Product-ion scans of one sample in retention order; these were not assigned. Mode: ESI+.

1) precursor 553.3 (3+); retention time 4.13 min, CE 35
> m/z:457.1; rel:27
> m/z:533.7; rel:30
> m/z:541.9; rel:60
> m/z:575.4; rel:81
> m/z:632.0; rel:100
> m/z:676.4; rel:66
> m/z:690.2; rel:98
> m/z:691.1; rel:86
> m/z:701.5; rel:36
> m/z:733.0; rel:59

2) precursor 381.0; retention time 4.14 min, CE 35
> m/z:312.0; rel:33
> m/z:313.0; rel:100

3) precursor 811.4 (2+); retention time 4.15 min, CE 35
> m/z:666.4; rel:23
> m/z:680.2; rel:66
> m/z:680.8; rel:21
> m/z:723.0; rel:20
> m/z:736.7; rel:100
> m/z:737.5; rel:42
> m/z:788.5; rel:26
> m/z:793.3; rel:9
> m/z:794.0; rel:10
> m/z:1165.6; rel:22

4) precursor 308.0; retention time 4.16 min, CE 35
> m/z:175.1; rel:9
> m/z:180.1; rel:4
> m/z:202.0; rel:29
> m/z:208.2; rel:7
> m/z:209.2; rel:8
> m/z:238.1; rel:2
> m/z:244.0; rel:83
> m/z:245.1; rel:13
> m/z:266.0; rel:45
> m/z:280.0; rel:100

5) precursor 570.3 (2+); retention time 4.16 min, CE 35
> m/z:408.4; rel:3
> m/z:440.4; rel:2
> m/z:449.0; rel:3
> m/z:483.0; rel:6
> m/z:492.0; rel:6
> m/z:506.0; rel:9
> m/z:539.4; rel:6
> m/z:541.5; rel:100
> m/z:561.3; rel:7
> m/z:561.9; rel:8

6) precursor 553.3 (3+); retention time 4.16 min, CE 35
> m/z:532.1; rel:18
> m/z:533.5; rel:28
> m/z:536.5; rel:17
> m/z:541.7; rel:41
> m/z:575.5; rel:25
> m/z:631.7; rel:36
> m/z:632.6; rel:32
> m/z:676.6; rel:19
> m/z:690.4; rel:100
> m/z:701.4; rel:28

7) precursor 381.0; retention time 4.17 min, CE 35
> m/z:312.0; rel:33
> m/z:312.9; rel:100

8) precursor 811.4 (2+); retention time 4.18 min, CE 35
> m/z:666.3; rel:14
> m/z:680.2; rel:42
> m/z:681.0; rel:28
> m/z:722.8; rel:14
> m/z:736.8; rel:100
> m/z:737.5; rel:40
> m/z:788.5; rel:22
> m/z:793.6; rel:12
> m/z:1164.6; rel:12
> m/z:1165.5; rel:17

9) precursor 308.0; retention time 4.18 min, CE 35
> m/z:175.1; rel:8
> m/z:180.1; rel:5
> m/z:202.1; rel:27
> m/z:208.1; rel:8
> m/z:209.2; rel:8
> m/z:238.0; rel:3
> m/z:244.1; rel:86
> m/z:245.0; rel:15
> m/z:265.9; rel:48
> m/z:280.1; rel:100

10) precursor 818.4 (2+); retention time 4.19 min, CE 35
> m/z:666.0; rel:33
> m/z:680.0; rel:100
> m/z:736.2; rel:72
> m/z:737.0; rel:44
> m/z:777.9; rel:83
> m/z:786.3; rel:82
> m/z:786.9; rel:70
> m/z:1164.5; rel:64
> m/z:1165.5; rel:32
> m/z:1221.5; rel:28

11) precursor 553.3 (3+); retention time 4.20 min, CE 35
> m/z:541.6; rel:64
> m/z:575.2; rel:38
> m/z:576.0; rel:32
> m/z:621.9; rel:41
> m/z:630.5; rel:32
> m/z:631.9; rel:100
> m/z:676.6; rel:62
> m/z:690.3; rel:93
> m/z:691.0; rel:75
> m/z:733.0; rel:35

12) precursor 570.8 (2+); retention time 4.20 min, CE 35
> m/z:449.1; rel:3
> m/z:482.8; rel:4
> m/z:483.5; rel:3
> m/z:492.0; rel:7
> m/z:505.9; rel:9
> m/z:539.3; rel:5
> m/z:540.1; rel:4
> m/z:541.5; rel:100
> m/z:542.4; rel:12
> m/z:561.5; rel:12

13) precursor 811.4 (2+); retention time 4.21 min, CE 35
> m/z:666.2; rel:14
> m/z:680.2; rel:56
> m/z:681.0; rel:15
> m/z:722.8; rel:13
> m/z:736.8; rel:100
> m/z:737.4; rel:28
> m/z:788.5; rel:25
> m/z:793.7; rel:13
> m/z:1164.6; rel:10
> m/z:1165.5; rel:18

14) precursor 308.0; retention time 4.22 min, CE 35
> m/z:175.0; rel:9
> m/z:180.1; rel:2
> m/z:202.1; rel:28
> m/z:208.1; rel:7
> m/z:209.2; rel:8
> m/z:244.1; rel:75
> m/z:245.2; rel:9
> m/z:265.9; rel:44
> m/z:280.1; rel:100

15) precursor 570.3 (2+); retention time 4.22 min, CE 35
> m/z:408.4; rel:2
> m/z:440.3; rel:2
> m/z:482.9; rel:5
> m/z:491.8; rel:4
> m/z:492.4; rel:2
> m/z:506.0; rel:8
> m/z:539.6; rel:7
> m/z:541.5; rel:100
> m/z:548.5; rel:2
> m/z:561.5; rel:14

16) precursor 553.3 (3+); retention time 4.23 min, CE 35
> m/z:457.1; rel:38
> m/z:532.8; rel:28
> m/z:533.7; rel:30
> m/z:541.7; rel:42
> m/z:575.4; rel:36
> m/z:621.9; rel:30
> m/z:631.8; rel:55
> m/z:676.4; rel:40
> m/z:690.5; rel:100
> m/z:733.1; rel:32

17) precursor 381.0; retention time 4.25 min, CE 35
> m/z:312.0; rel:43
> m/z:313.1; rel:100

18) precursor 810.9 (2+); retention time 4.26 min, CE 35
> m/z:666.1; rel:24
> m/z:679.8; rel:58
> m/z:680.4; rel:44
> m/z:722.6; rel:19
> m/z:736.3; rel:100
> m/z:737.0; rel:83
> m/z:788.1; rel:29
> m/z:793.2; rel:21
> m/z:1164.5; rel:34
> m/z:1165.5; rel:18

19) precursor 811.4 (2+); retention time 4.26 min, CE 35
> m/z:666.2; rel:21
> m/z:679.8; rel:16
> m/z:680.5; rel:60
> m/z:722.8; rel:17
> m/z:736.4; rel:17
> m/z:737.0; rel:100
> m/z:788.4; rel:29
> m/z:794.0; rel:9
> m/z:1164.5; rel:10
> m/z:1165.5; rel:17

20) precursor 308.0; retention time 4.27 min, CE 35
> m/z:175.1; rel:10
> m/z:202.1; rel:29
> m/z:208.1; rel:7
> m/z:209.1; rel:8
> m/z:216.2; rel:2
> m/z:238.0; rel:3
> m/z:244.0; rel:87
> m/z:245.1; rel:13
> m/z:265.9; rel:45
> m/z:280.1; rel:100

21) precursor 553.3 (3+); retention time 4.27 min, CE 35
> m/z:457.1; rel:30
> m/z:533.5; rel:27
> m/z:541.7; rel:47
> m/z:575.5; rel:49
> m/z:631.8; rel:29
> m/z:676.5; rel:43
> m/z:690.4; rel:100
> m/z:691.4; rel:19
> m/z:701.3; rel:20
> m/z:733.0; rel:33

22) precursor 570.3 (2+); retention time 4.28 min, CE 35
> m/z:408.5; rel:2
> m/z:440.3; rel:3
> m/z:449.1; rel:2
> m/z:482.9; rel:6
> m/z:491.7; rel:4
> m/z:505.8; rel:4
> m/z:506.4; rel:3
> m/z:539.5; rel:6
> m/z:541.5; rel:100
> m/z:561.5; rel:14

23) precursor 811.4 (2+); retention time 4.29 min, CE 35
> m/z:666.1; rel:14
> m/z:679.8; rel:19
> m/z:680.5; rel:40
> m/z:722.3; rel:8
> m/z:723.0; rel:11
> m/z:736.6; rel:100
> m/z:737.4; rel:15
> m/z:788.2; rel:18
> m/z:1164.5; rel:11
> m/z:1165.5; rel:11

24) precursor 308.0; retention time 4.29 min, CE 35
> m/z:175.0; rel:11
> m/z:180.2; rel:4
> m/z:202.0; rel:31
> m/z:208.1; rel:8
> m/z:209.2; rel:8
> m/z:238.0; rel:3
> m/z:244.1; rel:83
> m/z:245.1; rel:13
> m/z:266.0; rel:50
> m/z:280.0; rel:100

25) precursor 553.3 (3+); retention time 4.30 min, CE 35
> m/z:533.9; rel:22
> m/z:541.8; rel:32
> m/z:575.5; rel:39
> m/z:621.9; rel:23
> m/z:631.8; rel:34
> m/z:632.5; rel:28
> m/z:676.5; rel:30
> m/z:690.5; rel:100
> m/z:701.5; rel:24
> m/z:733.0; rel:31

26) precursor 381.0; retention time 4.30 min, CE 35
> m/z:312.0; rel:32
> m/z:313.0; rel:100

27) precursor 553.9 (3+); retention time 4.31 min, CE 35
> m/z:446.0; rel:40
> m/z:460.9; rel:55
> m/z:481.6; rel:55
> m/z:538.6; rel:40
> m/z:547.6; rel:86
> m/z:575.8; rel:46
> m/z:631.9; rel:85
> m/z:690.3; rel:100
> m/z:691.0; rel:87
> m/z:747.5; rel:56

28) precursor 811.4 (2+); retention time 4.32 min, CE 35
> m/z:666.3; rel:17
> m/z:680.4; rel:51
> m/z:722.7; rel:9
> m/z:728.2; rel:8
> m/z:736.9; rel:100
> m/z:788.5; rel:22
> m/z:1164.6; rel:10
> m/z:1165.5; rel:16
> m/z:1166.5; rel:7
> m/z:1222.7; rel:6

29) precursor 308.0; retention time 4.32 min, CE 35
> m/z:175.0; rel:9
> m/z:180.2; rel:3
> m/z:202.0; rel:29
> m/z:208.2; rel:9
> m/z:209.2; rel:10
> m/z:238.0; rel:3
> m/z:244.0; rel:87
> m/z:245.0; rel:12
> m/z:266.0; rel:48
> m/z:280.0; rel:100

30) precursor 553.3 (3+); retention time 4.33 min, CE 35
> m/z:425.7; rel:47
> m/z:457.1; rel:85
> m/z:474.1; rel:49
> m/z:520.3; rel:47
> m/z:532.2; rel:100
> m/z:542.0; rel:89
> m/z:614.6; rel:57
> m/z:676.9; rel:65
> m/z:681.9; rel:81
> m/z:690.1; rel:91

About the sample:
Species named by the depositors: Spinacia oleracea
MS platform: LTQ-FT (Thermo Fisher Scientific)
Run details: cultivar: Kanaji; organism: Spinacia oleracea; tissue: leaf
Study: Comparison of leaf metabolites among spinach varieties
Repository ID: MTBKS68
